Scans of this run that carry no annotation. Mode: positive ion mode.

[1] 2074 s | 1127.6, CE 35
strong (>30%): 465.8 1065.1

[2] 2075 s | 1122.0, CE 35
strong (>30%): 879.1 970.5 990.0 1100.1 1117.9
medium (5-30%): 316.6 778.2 878.2 991.3

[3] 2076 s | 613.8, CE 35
strong (>30%): 515.1

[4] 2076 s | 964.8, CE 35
strong (>30%): 304.6 309.6 457.2 700.8 921.5 929.0 947.5 964.5

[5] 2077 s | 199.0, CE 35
strong (>30%): 157.9
medium (5-30%): 80.4 93.0 97.0 100.0 107.1 110.7 114.1 121.2 158.9
weak (<5%): 110.0 181.1

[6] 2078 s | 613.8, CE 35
strong (>30%): 523.2 566.9 582.3
medium (5-30%): 525.5 552.4

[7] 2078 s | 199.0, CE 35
strong (>30%): 97.0 158.0 181.0
medium (5-30%): 80.9 83.0 95.0 97.9 100.0 106.7 107.8 111.0 114.1 121.0 138.7 155.0 157.2 163.1 171.2

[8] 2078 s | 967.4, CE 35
strong (>30%): 542.6

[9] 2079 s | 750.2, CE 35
strong (>30%): 732.2

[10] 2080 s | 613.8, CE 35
strong (>30%): 320.6 324.1 507.2 516.9 560.1 563.2 569.4 591.9 593.9
medium (5-30%): 455.2

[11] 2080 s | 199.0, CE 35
strong (>30%): 83.0 158.0 181.1
medium (5-30%): 67.0 79.0 81.0 93.0 95.0 96.9 107.4 108.1 110.0 111.0 121.1 125.0 126.1 139.2 163.0

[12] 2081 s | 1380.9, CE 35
strong (>30%): 1362.7

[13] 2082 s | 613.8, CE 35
strong (>30%): 452.2

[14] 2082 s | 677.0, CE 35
strong (>30%): 327.6 615.9 618.3 656.9 659.0 662.7

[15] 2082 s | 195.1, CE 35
strong (>30%): 137.9
medium (5-30%): 88.9 133.2 151.4 153.0 153.9 166.0 174.6 177.0
weak (<5%): 139.1 150.7

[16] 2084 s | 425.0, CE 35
strong (>30%): 171.0 247.9 291.0 309.0 337.3 379.2 383.6 415.3
medium (5-30%): 368.3 402.0 406.1

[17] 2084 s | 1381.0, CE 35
strong (>30%): 603.6 1218.5

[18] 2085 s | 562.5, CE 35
strong (>30%): 429.4 517.0 544.0
medium (5-30%): 292.9 403.1

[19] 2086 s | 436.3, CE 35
strong (>30%): 391.0
medium (5-30%): 260.3 391.6
weak (<5%): 213.3 417.7 419.1

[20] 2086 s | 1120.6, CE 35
strong (>30%): 435.6 450.2 998.2

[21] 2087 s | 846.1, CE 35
strong (>30%): 697.0
medium (5-30%): 393.6 832.7

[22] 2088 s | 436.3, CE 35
strong (>30%): 390.9
medium (5-30%): 148.8 260.2 328.6
weak (<5%): 373.1 401.2

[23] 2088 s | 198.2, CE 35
strong (>30%): 69.1 79.0 81.0 92.8 94.9 97.0 100.0 107.0 111.0 114.2 121.1 128.2 163.3 180.0
medium (5-30%): 83.0 125.2 139.5 181.2

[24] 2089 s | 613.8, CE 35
strong (>30%): 554.8 575.0 584.5 587.4 595.7
medium (5-30%): 287.3 349.0 472.9 572.6 573.4 574.2 605.9

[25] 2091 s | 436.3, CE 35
strong (>30%): 391.0
medium (5-30%): 391.7
weak (<5%): 175.0 256.9 279.2 300.2 422.4

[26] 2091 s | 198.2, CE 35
strong (>30%): 72.1 79.0 81.0 82.9 93.1 95.0 96.9 99.3 100.0 107.0 110.9 121.1 156.7 163.2 179.9
medium (5-30%): 69.0 125.0 128.1

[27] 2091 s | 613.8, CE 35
strong (>30%): 371.3 567.8 575.2 585.9 595.3
medium (5-30%): 584.9

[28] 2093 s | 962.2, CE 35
strong (>30%): 943.3

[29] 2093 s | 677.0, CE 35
strong (>30%): 633.0

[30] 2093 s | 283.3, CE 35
strong (>30%): 177.0 247.3 265.2
medium (5-30%): 95.0 109.0 110.9 133.1 135.1 149.0 205.2 213.2 225.0 242.0
weak (<5%): 165.5 198.0 215.3 227.0 241.3

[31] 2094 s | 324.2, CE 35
strong (>30%): 268.1
weak (<5%): 212.0

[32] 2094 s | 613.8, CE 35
strong (>30%): 268.0 280.0 397.1 552.8 574.1
medium (5-30%): 555.2

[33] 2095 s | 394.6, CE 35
strong (>30%): 348.9 376.1
medium (5-30%): 209.0 231.0 262.7 292.9 311.2 321.6 332.3 336.8 339.0 347.7 363.2 365.1 376.9
weak (<5%): 151.0 219.0 357.1

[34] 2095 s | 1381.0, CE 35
strong (>30%): 416.7 1378.4

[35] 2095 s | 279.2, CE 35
strong (>30%): 204.8
medium (5-30%): 137.1 146.9 149.1 166.8 221.2 237.1
weak (<5%): 177.1 195.2 219.4 238.1 251.0 261.4 262.1

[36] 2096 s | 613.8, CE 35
strong (>30%): 568.3 597.2
medium (5-30%): 436.9 455.0 463.2 473.3 502.8 528.9 530.8 559.8 586.8 608.1

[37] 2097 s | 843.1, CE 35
strong (>30%): 313.2

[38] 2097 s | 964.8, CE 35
strong (>30%): 480.1

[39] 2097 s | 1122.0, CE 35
strong (>30%): 878.3 890.2 970.0 990.0 991.3 1122.0
medium (5-30%): 349.1 472.6 737.8 746.2 756.3 779.1 876.2 890.9
weak (<5%): 790.0 879.0

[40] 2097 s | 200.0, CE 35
strong (>30%): 159.0
medium (5-30%): 80.0
weak (<5%): 69.0 83.1 97.1 108.0 113.1 115.1 125.3 128.1 182.0

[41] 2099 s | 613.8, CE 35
strong (>30%): 410.2 506.6
medium (5-30%): 583.9

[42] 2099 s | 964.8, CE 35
strong (>30%): 456.7 629.2

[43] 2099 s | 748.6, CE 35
strong (>30%): 645.9
medium (5-30%): 563.8 721.6

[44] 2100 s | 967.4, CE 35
strong (>30%): 277.0 349.3 427.6 959.7
medium (5-30%): 707.1 927.8 943.6 950.8

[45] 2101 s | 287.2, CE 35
strong (>30%): 225.2 245.9 258.9 269.2
medium (5-30%): 98.8 122.8 134.8 145.4 156.9 175.0 187.0 189.0 199.0 231.0 243.2 268.4

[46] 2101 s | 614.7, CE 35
strong (>30%): 235.1 345.3 415.4 490.1 573.2
medium (5-30%): 460.2 528.8

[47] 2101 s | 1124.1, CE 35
strong (>30%): 499.2

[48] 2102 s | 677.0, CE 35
strong (>30%): 406.9 550.9 565.1 629.6 641.1 653.2 661.8 665.6 676.9
medium (5-30%): 325.8 443.9

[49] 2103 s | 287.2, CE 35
strong (>30%): 159.0 170.3 245.9
medium (5-30%): 163.3 189.2 217.1

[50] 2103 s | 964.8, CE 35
strong (>30%): 424.7

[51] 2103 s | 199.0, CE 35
strong (>30%): 82.9 114.0 157.9 181.2
medium (5-30%): 69.3 80.9 83.9 84.8 93.1 96.9 105.0 106.9 120.1 122.2 128.1 135.2 162.9 180.4

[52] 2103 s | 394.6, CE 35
strong (>30%): 349.3 377.0 379.5
medium (5-30%): 150.1 262.6 352.3 353.4 354.2 369.0

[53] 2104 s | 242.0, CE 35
strong (>30%): 105.0 201.0
medium (5-30%): 85.4 171.2 181.2

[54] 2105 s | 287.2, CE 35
strong (>30%): 222.9 269.1
medium (5-30%): 132.8 224.8 242.2 245.8 271.0

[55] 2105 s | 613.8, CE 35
strong (>30%): 294.5 415.4 454.4 571.7 595.6 613.8
medium (5-30%): 246.9

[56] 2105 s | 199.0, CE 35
strong (>30%): 83.1 157.9 163.2 181.2
medium (5-30%): 81.0 84.1 86.1 94.8 97.1 98.0 100.2 107.2 109.1 113.2 115.4 121.1 138.2 139.2

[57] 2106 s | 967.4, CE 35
strong (>30%): 333.8 852.0 967.5
medium (5-30%): 520.6

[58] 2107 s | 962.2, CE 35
strong (>30%): 396.5 869.1 940.0
medium (5-30%): 565.3

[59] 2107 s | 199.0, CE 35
strong (>30%): 81.0 82.9 96.7 108.9 114.0 157.9 163.3 181.3
medium (5-30%): 81.9 85.9 93.0 107.0 117.1 122.2 123.1 137.1 139.0 155.3

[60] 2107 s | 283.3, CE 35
strong (>30%): 247.3 265.2
medium (5-30%): 95.0 99.1 121.1 123.2 133.1 135.1 149.1 151.1 169.1 175.0 176.5 177.1 217.4 221.2 227.1 241.3

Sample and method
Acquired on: LTQ-FT (Thermo Fisher Scientific)
Sample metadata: a blank or control run
Study: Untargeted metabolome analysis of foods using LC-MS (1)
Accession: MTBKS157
